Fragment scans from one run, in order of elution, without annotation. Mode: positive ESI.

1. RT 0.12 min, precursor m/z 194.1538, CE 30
Mass | 194.1538 | 135.0439 | 98.0603
norm. int. | 100 | 7 | 2

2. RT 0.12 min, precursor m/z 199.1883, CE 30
Mass | 199.1886 | 74.0965 | 80.9478 | 100.0757
norm. int. | 100 | 2 | 1 | 1

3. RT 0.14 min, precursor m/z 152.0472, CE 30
Mass | 152.0472 | 110.0706
norm. int. | 100 | 1

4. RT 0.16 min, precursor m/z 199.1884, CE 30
Mass | 199.1887 | 74.0964 | 100.0756 | 80.9477
norm. int. | 100 | 2 | 1 | 1

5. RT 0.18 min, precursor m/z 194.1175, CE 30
Mass | 194.1197 | 135.0440 | 98.0600
norm. int. | 100 | 36 | 8

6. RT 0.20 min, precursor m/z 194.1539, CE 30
Mass | 194.1538 | 135.0440 | 98.0599
norm. int. | 100 | 8 | 1

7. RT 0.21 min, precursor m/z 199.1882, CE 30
Mass | 199.1887 | 74.0965 | 100.0757 | 80.9480
norm. int. | 100 | 2 | 1 | 1

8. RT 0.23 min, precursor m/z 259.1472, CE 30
Mass | 80.9479 | 217.2633 | 146.1523 | 155.0286
norm. int. | 100 | 29 | 16 | 13

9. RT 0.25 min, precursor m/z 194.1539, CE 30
Mass | 194.1539 | 135.0440 | 98.0602
norm. int. | 100 | 8 | 1

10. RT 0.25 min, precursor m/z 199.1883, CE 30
Mass | 199.1886 | 74.0964 | 80.9477 | 100.0756
norm. int. | 100 | 2 | 1 | 1

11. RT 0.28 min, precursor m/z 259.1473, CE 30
Mass | 80.9479 | 219.0281 | 141.0293
norm. int. | 100 | 25 | 12

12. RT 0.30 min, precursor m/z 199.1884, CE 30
Mass | 199.1886 | 74.0963 | 80.9479 | 100.0758
norm. int. | 100 | 2 | 1 | 1

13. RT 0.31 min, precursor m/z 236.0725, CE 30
Mass | 104.0706 | 219.0477 | 171.1201 | 133.1041 | 236.0710 | 135.0836
norm. int. | 100 | 49 | 17 | 8 | 7 | 6

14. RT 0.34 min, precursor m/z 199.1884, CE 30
Mass | 199.1886 | 74.0965 | 80.9477 | 100.0756
norm. int. | 100 | 2 | 1 | 1

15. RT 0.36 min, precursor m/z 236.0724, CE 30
Mass | 104.0706 | 219.0478 | 171.1198 | 133.1041 | 141.0002 | 236.0714 | 135.0834 | 200.8381 | 98.0746 | 192.8619
norm. int. | 100 | 47 | 27 | 9 | 9 | 9 | 7 | 5 | 5 | 4

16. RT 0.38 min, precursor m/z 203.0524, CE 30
Mass | 203.0526 | 109.7191 | 71.8264
norm. int. | 100 | 1 | 1

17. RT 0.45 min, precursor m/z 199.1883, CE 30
Mass | 199.1886 | 74.0963 | 181.1385
norm. int. | 100 | 2 | 1

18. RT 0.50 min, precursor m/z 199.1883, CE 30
Mass | 199.1885 | 74.0964 | 100.0754
norm. int. | 100 | 2 | 1

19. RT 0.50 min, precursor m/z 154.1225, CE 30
Mass | 154.1225 | 95.0855
norm. int. | 100 | 2

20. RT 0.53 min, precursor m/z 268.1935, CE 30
Mass | 268.1928 | 211.1229 | 253.1698 | 184.0952 | 183.0914
norm. int. | 100 | 96 | 12 | 3 | 2

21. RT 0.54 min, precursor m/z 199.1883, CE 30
Mass | 199.1886 | 74.0964 | 100.0755
norm. int. | 100 | 2 | 1

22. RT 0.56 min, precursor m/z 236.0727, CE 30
Mass | 104.0707 | 219.0475 | 171.1208 | 133.1038 | 140.9998 | 186.9972 | 217.0215
norm. int. | 100 | 50 | 13 | 10 | 9 | 6 | 5

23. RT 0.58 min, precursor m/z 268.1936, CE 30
Mass | 211.1229 | 268.1925 | 253.1698 | 184.0953 | 183.0919
norm. int. | 100 | 94 | 15 | 7 | 4

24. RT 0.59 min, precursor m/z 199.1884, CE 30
Mass | 199.1886 | 74.0963 | 100.0756
norm. int. | 100 | 2 | 1

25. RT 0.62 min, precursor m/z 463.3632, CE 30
Mass | 88.1121 | 463.3641
norm. int. | 100 | 4

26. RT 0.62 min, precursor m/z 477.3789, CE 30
Mass | 102.1277
norm. int. | 100

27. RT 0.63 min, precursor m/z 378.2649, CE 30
Mass | 378.2648 | 304.1918 | 295.1917 | 303.1892 | 294.2073 | 293.2062 | 210.1316 | 360.2546 | 211.1342 | 277.1808 | 302.1859 | 209.1282 | 292.2009
norm. int. | 100 | 8 | 4 | 3 | 2 | 2 | 2 | 1 | 1 | 1 | 1 | 1 | 1

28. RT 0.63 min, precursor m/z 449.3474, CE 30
Mass | 74.0964 | 376.2592 | 449.3484
norm. int. | 100 | 22 | 8

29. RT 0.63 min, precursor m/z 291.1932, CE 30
Mass | 274.2154 | 291.1933 | 219.0182 | 112.1202
norm. int. | 100 | 45 | 35 | 21

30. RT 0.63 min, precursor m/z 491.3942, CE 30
Mass | 116.1433 | 74.0964
norm. int. | 100 | 3

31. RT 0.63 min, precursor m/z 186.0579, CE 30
Mass | 186.0580 | 106.0651 | 168.0474 | 93.0572 | 84.9599
norm. int. | 100 | 6 | 2 | 1 | 1

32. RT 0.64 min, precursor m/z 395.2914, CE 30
Mass | 378.2650 | 377.2627 | 304.1917
norm. int. | 100 | 3 | 2

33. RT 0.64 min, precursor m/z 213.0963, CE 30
Mass | 141.0007 | 82.9451 | 158.0276 | 88.0756 | 78.9339 | 109.8883 | 104.0370 | 195.0057
norm. int. | 100 | 71 | 26 | 25 | 20 | 20 | 18 | 17

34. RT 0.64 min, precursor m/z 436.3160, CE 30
Mass | 377.2623 | 376.2598 | 80.9478 | 304.2234 | 208.9927 | 226.8533
norm. int. | 100 | 61 | 6 | 4 | 3 | 3

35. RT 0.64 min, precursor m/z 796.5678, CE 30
Mass | 376.2592 | 421.3172 | 394.2685 | 293.1861 | 302.1858
norm. int. | 100 | 32 | 5 | 2 | 2

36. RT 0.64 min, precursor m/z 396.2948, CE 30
Mass | 379.2678 | 378.2650
norm. int. | 100 | 5

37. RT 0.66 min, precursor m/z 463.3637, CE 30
Mass | 88.1121
norm. int. | 100

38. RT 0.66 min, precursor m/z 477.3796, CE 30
Mass | 102.1278
norm. int. | 100

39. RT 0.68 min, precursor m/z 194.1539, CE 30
Mass | 194.1538 | 135.0439 | 98.0598
norm. int. | 100 | 7 | 1

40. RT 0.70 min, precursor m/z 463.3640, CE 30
Mass | 88.1121
norm. int. | 100

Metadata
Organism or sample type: Homo sapiens
Mass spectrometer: Thermo Q Exactive HF hybrid Orbitrap
Study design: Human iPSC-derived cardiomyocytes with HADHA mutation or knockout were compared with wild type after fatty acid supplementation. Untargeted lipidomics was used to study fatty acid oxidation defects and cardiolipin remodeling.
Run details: material: iPSC-derived cardiomyocytes; time: 6 days; treatment: fatty acid supplementation; genotype: HADHA mutant; mass range: lowmz; method: reversed phase C18, positive mode
Study: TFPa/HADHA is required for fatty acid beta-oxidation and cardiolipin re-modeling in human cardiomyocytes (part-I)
